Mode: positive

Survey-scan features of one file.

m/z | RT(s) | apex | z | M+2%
568.575 | 936 | 4.4e1 | - | -
582.577 | 936 | 3.9e1 | - | -
574.516 | 936 | 3.2e1 | - | -
537.517 | 936 | 3.1e1 | - | -
555.575 | 936 | 2.7e1 | - | -
652.672 | 936 | 2.4e1 | - | -
424.366 | 936 | 1.9e1 | - | -
622.615 | 936 | 4.4e1 | - | -
596.603 | 936 | 3.9e1 | - | -
539.525 | 936 | 3.4e1 | - | -
565.548 | 936 | 3.3e1 | - | -
468.453 | 936 | 2.1e1 | - | -
673.644 | 936 | 2.0e1 | - | -
726.673 | 936 | 1.1e1 | - | -
605.582 | 937 | 3.1e1 | - | -
245.877 | 937 | 3.0e1 | - | -
611.608 | 937 | 2.2e1 | - | -
158.973 | 937 | 1.5e1 | - | -
502.411 | 937 | 1.0e1 | - | -
618.590 | 937 | 5.0e1 | - | -
636.634 | 937 | 4.4e1 | - | -
581.586 | 937 | 3.6e1 | - | -
138.980 | 937 | 2.4e1 | - | -
631.589 | 937 | 2.1e1 | - | -
519.465 | 937 | 1.9e1 | - | -
547.483 | 937 | 1.6e1 | - | -
691.669 | 937 | 1.3e1 | - | -
609.343 | 937 | 1.1e1 | - | -
536.507 | 938 | 4.8e1 | - | -
576.539 | 938 | 4.4e1 | - | -
522.498 | 938 | 4.0e1 | - | -
146.979 | 938 | 3.2e1 | - | -
142.993 | 938 | 3.0e1 | - | -
672.644 | 938 | 2.6e1 | - | -
633.606 | 938 | 2.5e1 | - | -
103.958 | 938 | 2.4e1 | - | -
548.519 | 938 | 4.5e1 | - | -
340.348 | 938 | 1.8e1 | - | -
110.016 | 938 | 1.7e1 | - | -
640.684 | 938 | 8.8e0 | - | -
602.553 | 939 | 3.4e1 | - | -
614.566 | 939 | 3.3e1 | - | -
668.612 | 939 | 2.8e1 | - | -
535.489 | 939 | 2.4e1 | - | -
480.440 | 939 | 1.8e1 | - | -
125.976 | 939 | 1.0e1 | - | -
510.501 | 939 | 4.0e1 | - | -
245.884 | 939 | 3.9e1 | - | -
512.507 | 939 | 3.9e1 | - | -
284.915 | 939 | 3.4e1 | - | -
101.011 | 939 | 2.9e1 | - | -
484.402 | 939 | 2.5e1 | - | -
100.959 | 939 | 1.6e1 | - | -
507.468 | 939 | 1.4e1 | - | -
536.522 | 940 | 4.5e1 | - | -
600.544 | 940 | 2.4e1 | - | -
642.598 | 940 | 2.2e1 | - | -
541.533 | 940 | 2.1e1 | - | -
570.488 | 940 | 1.9e1 | - | -
494.805 | 940 | 1.6e1 | - | -
313.914 | 940 | 9.6e0 | - | -
560.509 | 940 | 3.1e1 | - | -
102.082 | 940 | 1.7e1 | - | -
742.711 | 940 | 7.1e0 | - | -
608.608 | 941 | 5.0e1 | - | -
602.566 | 941 | 3.7e1 | - | -
684.638 | 941 | 2.0e1 | - | -
599.532 | 941 | 1.5e1 | - | -
256.915 | 941 | 9.1e0 | - | -
377.324 | 941 | 8.1e0 | - | -
540.548 | 941 | 4.9e1 | - | -
534.498 | 941 | 4.3e1 | - | -
101.508 | 941 | 2.8e1 | - | -
601.554 | 941 | 1.9e1 | - | -
696.631 | 941 | 1.6e1 | - | -
674.646 | 942 | 3.1e1 | - | -
652.660 | 942 | 2.7e1 | - | -
583.598 | 942 | 1.7e1 | - | -
102.128 | 942 | 1.4e1 | - | -
553.556 | 942 | 3.0e1 | - | -
537.515 | 942 | 2.8e1 | - | -
635.614 | 942 | 2.0e1 | - | -
509.481 | 942 | 1.6e1 | - | -
380.346 | 942 | 1.5e1 | - | -
136.024 | 942 | 1.4e1 | - | -
568.569 | 943 | 4.9e1 | - | -
496.480 | 943 | 3.2e1 | - | -
546.501 | 943 | 2.9e1 | - | -
690.688 | 943 | 2.2e1 | - | -
430.417 | 943 | 1.0e1 | - | -
610.629 | 943 | 3.5e1 | - | -
664.664 | 943 | 3.1e1 | - | -
429.401 | 943 | 3.0e1 | - | -
612.533 | 943 | 2.9e1 | - | -
589.551 | 943 | 2.1e1 | - | -
704.699 | 943 | 2.0e1 | - | -
484.481 | 943 | 1.8e1 | - | -
577.540 | 944 | 3.2e1 | - | -
605.579 | 944 | 2.9e1 | - | -
541.551 | 944 | 2.8e1 | - | -
146.978 | 944 | 2.8e1 | - | -
637.636 | 944 | 2.4e1 | - | -
569.562 | 944 | 2.3e1 | - | -
401.285 | 944 | 2.0e1 | - | -
761.554 | 944 | 1.2e1 | - | -
675.658 | 944 | 1.7e1 | - | -
514.530 | 944 | 1.7e1 | - | -
284.915 | 945 | 3.1e1 | - | -
136.021 | 945 | 1.6e1 | - | -
714.688 | 945 | 1.4e1 | - | -
562.529 | 945 | 5.1e1 | - | -
591.565 | 945 | 3.5e1 | - | -
508.481 | 945 | 3.1e1 | - | -
182.190 | 945 | 2.9e1 | - | -
142.994 | 945 | 2.6e1 | - | -
763.425 | 945 | 2.5e1 | - | -
635.633 | 945 | 1.8e1 | - | -
341.274 | 945 | 1.3e1 | - | -
524.512 | 946 | 4.7e1 | - | -
182.962 | 946 | 4.3e1 | - | -
664.653 | 946 | 3.3e1 | - | -
506.460 | 946 | 2.3e1 | - | -
453.783 | 946 | 1.9e1 | - | -
522.501 | 946 | 3.9e1 | - | -
546.489 | 946 | 3.4e1 | - | -
607.599 | 946 | 3.1e1 | - | -
494.467 | 946 | 2.4e1 | - | -
677.663 | 946 | 2.1e1 | - | -
712.676 | 946 | 1.5e1 | - | -
217.101 | 946 | 8.9e0 | - | -
109.517 | 946 | 8.1e0 | - | -
624.625 | 947 | 4.2e1 | - | -
616.578 | 947 | 3.8e1 | - | -
577.553 | 947 | 3.2e1 | - | -
142.989 | 947 | 2.4e1 | - | -
468.428 | 947 | 2.3e1 | - | -
556.447 | 947 | 1.7e1 | - | -
716.199 | 947 | 1.2e1 | - | -
618.591 | 947 | 4.6e1 | - | -
638.647 | 947 | 3.9e1 | - | -
600.418 | 947 | 7.1e0 | - | -
186.981 | 948 | 4.8e1 | - | -
510.493 | 948 | 4.2e1 | - | -
520.480 | 948 | 2.7e1 | - | -
438.388 | 948 | 1.3e1 | - | -
642.586 | 948 | 2.9e1 | - | -
245.879 | 948 | 2.3e1 | - | -
583.598 | 948 | 2.2e1 | - | -
928.242 | 948 | 1.6e1 | - | -
742.711 | 948 | 1.3e1 | - | -
540.536 | 949 | 4.9e1 | - | -
548.518 | 949 | 4.5e1 | - | -
555.564 | 949 | 2.9e1 | - | -
577.538 | 949 | 2.9e1 | - | -
639.631 | 949 | 2.6e1 | - | -
544.480 | 949 | 1.9e1 | - | -
653.558 | 949 | 1.4e1 | - | -
623.620 | 949 | 3.1e1 | - | -
575.524 | 949 | 2.9e1 | - | -
649.637 | 949 | 2.5e1 | - | -
617.574 | 949 | 2.4e1 | - | -
637.640 | 949 | 2.0e1 | - | -
585.496 | 949 | 1.8e1 | - | -
650.648 | 950 | 4.6e1 | - | -
596.604 | 950 | 4.6e1 | 1 | -
632.603 | 950 | 4.4e1 | 1 | -
600.543 | 950 | 3.5e1 | - | -
546.500 | 950 | 3.4e1 | - | -
710.659 | 950 | 7.1e0 | - | -
568.580 | 950 | 5.0e1 | - | -
397.211 | 950 | 4.7e1 | - | -
595.591 | 950 | 3.2e1 | - | -
145.956 | 950 | 2.8e1 | - | -
354.195 | 950 | 2.4e1 | - | -
112.086 | 950 | 2.3e1 | - | -
687.660 | 950 | 1.7e1 | - | -
657.590 | 950 | 1.5e1 | - | -
529.379 | 950 | 1.4e1 | - | -
588.542 | 951 | 5.2e1 | - | -
582.582 | 951 | 5.1e1 | - | -
676.671 | 951 | 3.5e1 | 1 | -
223.988 | 951 | 3.4e1 | - | -
567.555 | 951 | 3.3e1 | - | -
658.618 | 951 | 3.1e1 | - | -
607.585 | 951 | 3.0e1 | - | -
927.246 | 951 | 2.7e1 | - | -
688.672 | 951 | 2.5e1 | - | -
336.323 | 951 | 1.1e1 | - | -
648.640 | 951 | 4.4e1 | - | -
512.515 | 951 | 3.9e1 | - | -
619.594 | 951 | 2.7e1 | - | -
572.516 | 951 | 2.4e1 | - | -
621.620 | 952 | 3.5e1 | - | -
664.662 | 952 | 3.3e1 | - | -
523.501 | 952 | 3.0e1 | - | -
661.634 | 952 | 2.5e1 | - | -
651.664 | 952 | 2.3e1 | - | -
616.574 | 952 | 4.4e1 | - | -
579.561 | 952 | 3.7e1 | - | -
591.567 | 952 | 3.4e1 | - | -
569.575 | 952 | 3.3e1 | - | -
574.539 | 952 | 2.8e1 | - | -
542.549 | 952 | 2.8e1 | - | -
182.188 | 952 | 2.2e1 | - | -
693.701 | 952 | 1.3e1 | - | -
576.550 | 953 | 5.2e1 | - | -
660.634 | 953 | 3.6e1 | - | -
339.344 | 953 | 3.5e1 | - | -
584.610 | 953 | 2.7e1 | - | -
715.194 | 953 | 2.2e1 | - | -
726.665 | 953 | 1.4e1 | - | -
646.619 | 953 | 4.3e1 | - | -
548.508 | 953 | 4.2e1 | - | -
630.588 | 953 | 4.1e1 | - | -
644.604 | 953 | 3.3e1 | - | -
649.630 | 953 | 2.6e1 | - | -
537.501 | 953 | 2.4e1 | - | -
553.544 | 954 | 3.1e1 | - | -
507.263 | 954 | 3.1e1 | - | -
115.965 | 954 | 2.2e1 | - | -
670.617 | 954 | 2.1e1 | 1 | -
508.478 | 954 | 3.8e1 | - | -
534.497 | 954 | 3.5e1 | - | -
170.097 | 954 | 9.2e0 | - | -
562.525 | 955 | 4.9e1 | - | -
632.612 | 955 | 4.8e1 | - | -
605.570 | 955 | 3.8e1 | - | -
560.518 | 955 | 3.5e1 | - | -
496.480 | 955 | 2.8e1 | - | -
407.325 | 955 | 2.4e1 | - | -
647.628 | 955 | 2.4e1 | - | -
680.694 | 955 | 2.1e1 | - | -
101.507 | 955 | 1.8e1 | - | -
526.526 | 955 | 4.8e1 | - | -
146.983 | 955 | 3.5e1 | - | -
583.581 | 955 | 2.1e1 | - | -
512.504 | 956 | 3.8e1 | - | -
579.552 | 956 | 3.6e1 | - | -
663.660 | 956 | 2.1e1 | - | -
497.489 | 956 | 1.5e1 | - | -
732.725 | 956 | 1.1e1 | - | -
510.490 | 956 | 3.7e1 | - | -
385.309 | 956 | 2.4e1 | - | -
556.574 | 956 | 2.1e1 | - | -
626.531 | 956 | 2.1e1 | - | -
102.128 | 956 | 1.5e1 | - | -
609.595 | 957 | 3.4e1 | - | -
563.526 | 957 | 3.1e1 | - | -
633.600 | 957 | 2.6e1 | - | -
145.956 | 957 | 2.5e1 | - | -
443.329 | 957 | 2.3e1 | - | -
642.584 | 957 | 2.2e1 | - | -
581.583 | 957 | 4.0e1 | - | -
603.547 | 957 | 3.2e1 | - | -
619.584 | 957 | 2.5e1 | - | -
587.528 | 957 | 2.2e1 | - | -
619.423 | 957 | 1.8e1 | - | -
497.496 | 957 | 1.7e1 | - | -
101.010 | 957 | 1.6e1 | - | -
548.515 | 958 | 4.8e1 | - | -
644.595 | 958 | 3.4e1 | - | -
674.642 | 958 | 3.4e1 | - | -
690.684 | 958 | 3.2e1 | - | -
611.644 | 958 | 1.9e1 | - | -
747.576 | 958 | 1.4e1 | - | -
557.466 | 958 | 1.3e1 | - | -
591.557 | 958 | 3.5e1 | - | -
617.578 | 958 | 3.0e1 | - | -
339.345 | 958 | 2.6e1 | - | -
521.477 | 958 | 1.7e1 | - | -
602.557 | 959 | 4.6e1 | - | -
313.243 | 959 | 2.7e1 | - | -
728.720 | 959 | 1.2e1 | - | -
336.318 | 959 | 1.0e1 | - | -
540.545 | 959 | 4.8e1 | - | -
522.496 | 959 | 3.9e1 | - | -
666.657 | 959 | 3.0e1 | - | -
357.261 | 959 | 2.2e1 | - | -
284.908 | 959 | 1.8e1 | - | -
708.739 | 959 | 1.0e1 | - | -
637.635 | 960 | 2.8e1 | - | -
223.990 | 960 | 2.7e1 | - | -
100.013 | 960 | 2.2e1 | - | -
730.689 | 960 | 1.0e1 | - | -
579.570 | 960 | 3.8e1 | - | -
676.668 | 960 | 3.6e1 | - | -
614.545 | 960 | 3.0e1 | - | -
628.587 | 960 | 2.8e1 | - | -
136.023 | 960 | 1.6e1 | - | -
473.345 | 960 | 1.5e1 | - | -
138.980 | 960 | 1.3e1 | - | -
391.288 | 960 | 1.2e1 | - | -
648.631 | 961 | 5.1e1 | - | -
626.642 | 961 | 3.3e1 | - | -
285.297 | 961 | 3.0e1 | - | -
542.562 | 961 | 2.1e1 | - | -
507.464 | 961 | 1.4e1 | - | -
140.960 | 961 | 1.4e1 | - | -
565.541 | 961 | 3.2e1 | - | -
561.504 | 961 | 2.6e1 | - | -
589.537 | 961 | 2.5e1 | - | -
384.344 | 961 | 2.4e1 | - | -
399.309 | 961 | 1.9e1 | - | -
516.454 | 961 | 9.1e0 | - | -
650.649 | 962 | 4.3e1 | - | -
243.886 | 962 | 3.3e1 | - | -
656.599 | 962 | 2.7e1 | - | -
658.622 | 962 | 2.7e1 | - | -
546.492 | 962 | 2.6e1 | - | -
558.492 | 962 | 2.2e1 | - | -
538.532 | 962 | 5.2e1 | - | -
574.519 | 962 | 4.0e1 | - | -
553.550 | 962 | 3.6e1 | - | -
541.541 | 962 | 2.8e1 | - | -
496.487 | 962 | 2.7e1 | - | -
597.600 | 962 | 2.6e1 | - | -
616.432 | 962 | 1.4e1 | - | -
646.457 | 962 | 1.2e1 | - | -
485.347 | 962 | 1.1e1 | - | -
588.550 | 963 | 3.7e1 | - | -
607.593 | 963 | 3.5e1 | - | -
686.648 | 963 | 2.2e1 | - | -
341.269 | 963 | 1.9e1 | - | -
385.287 | 963 | 1.7e1 | - | -
335.274 | 963 | 1.1e1 | - | -
582.578 | 963 | 5.1e1 | - | -
632.601 | 963 | 4.2e1 | 1 | -
524.518 | 963 | 3.6e1 | - | -
549.516 | 963 | 2.3e1 | - | -
726.671 | 963 | 1.6e1 | - | -
705.504 | 963 | 9.1e0 | - | -
634.612 | 964 | 5.0e1 | - | -
146.983 | 964 | 3.2e1 | - | -
182.961 | 964 | 2.9e1 | - | -
518.452 | 964 | 2.3e1 | - | -
250.182 | 964 | 1.9e1 | - | -
645.612 | 965 | 2.5e1 | - | -
670.616 | 965 | 2.4e1 | - | -
742.725 | 965 | 1.1e1 | - | -
624.624 | 965 | 4.5e1 | - | -
548.509 | 965 | 4.4e1 | - | -
638.661 | 965 | 4.4e1 | - | -
560.520 | 965 | 3.6e1 | - | -
639.652 | 965 | 3.0e1 | - | -
102.129 | 965 | 1.7e1 | - | -
101.506 | 965 | 1.3e1 | - | -
674.654 | 966 | 3.5e1 | - | -
635.617 | 966 | 3.4e1 | - | -
609.598 | 966 | 3.3e1 | - | -
618.586 | 966 | 5.1e1 | - | -
646.619 | 966 | 4.9e1 | - | -
512.515 | 966 | 3.2e1 | - | -
577.551 | 966 | 3.0e1 | - | -
519.466 | 966 | 2.8e1 | - | -
631.588 | 966 | 2.6e1 | - | -
651.655 | 966 | 2.2e1 | - | -
493.451 | 966 | 1.6e1 | - | -
699.646 | 966 | 1.2e1 | - | -
637.414 | 966 | 1.2e1 | - | -
601.531 | 967 | 2.8e1 | - | -
715.189 | 967 | 1.9e1 | - | -
752.520 | 967 | 1.2e1 | - | -
596.608 | 967 | 5.2e1 | - | -
524.509 | 967 | 4.9e1 | - | -
143.964 | 967 | 4.8e1 | - | -
577.539 | 967 | 4.2e1 | - | -
621.611 | 967 | 3.9e1 | - | -
551.527 | 967 | 3.3e1 | - | -
623.612 | 967 | 3.3e1 | - | -
740.693 | 967 | 1.2e1 | - | -
557.473 | 967 | 1.2e1 | - | -
115.964 | 967 | 9.1e0 | - | -
522.502 | 968 | 3.1e1 | - | -
182.966 | 968 | 3.0e1 | - | -
540.547 | 968 | 4.4e1 | - | -
607.582 | 968 | 4.3e1 | - | -
574.529 | 968 | 4.1e1 | - | -
660.635 | 968 | 3.8e1 | - | -
560.509 | 968 | 3.2e1 | - | -
702.692 | 968 | 2.7e1 | - | -
584.598 | 968 | 2.3e1 | - | -
514.532 | 968 | 1.5e1 | - | -
664.673 | 969 | 3.9e1 | - | -
534.510 | 969 | 3.3e1 | - | -
630.600 | 969 | 3.1e1 | - | -
539.520 | 969 | 2.6e1 | - | -
573.511 | 969 | 2.4e1 | - | -
443.326 | 969 | 2.2e1 | - | -
523.492 | 969 | 2.1e1 | - | -
145.961 | 969 | 1.9e1 | - | -
703.576 | 969 | 1.0e1 | - | -
656.610 | 969 | 3.0e1 | - | -
589.551 | 969 | 2.9e1 | - | -
839.514 | 969 | 1.6e1 | - | -
536.497 | 970 | 4.1e1 | - | -
583.601 | 970 | 2.8e1 | - | -
186.979 | 970 | 2.4e1 | - | -
585.499 | 970 | 1.4e1 | - | -
630.583 | 970 | 4.9e1 | - | -
579.554 | 970 | 3.8e1 | - | -
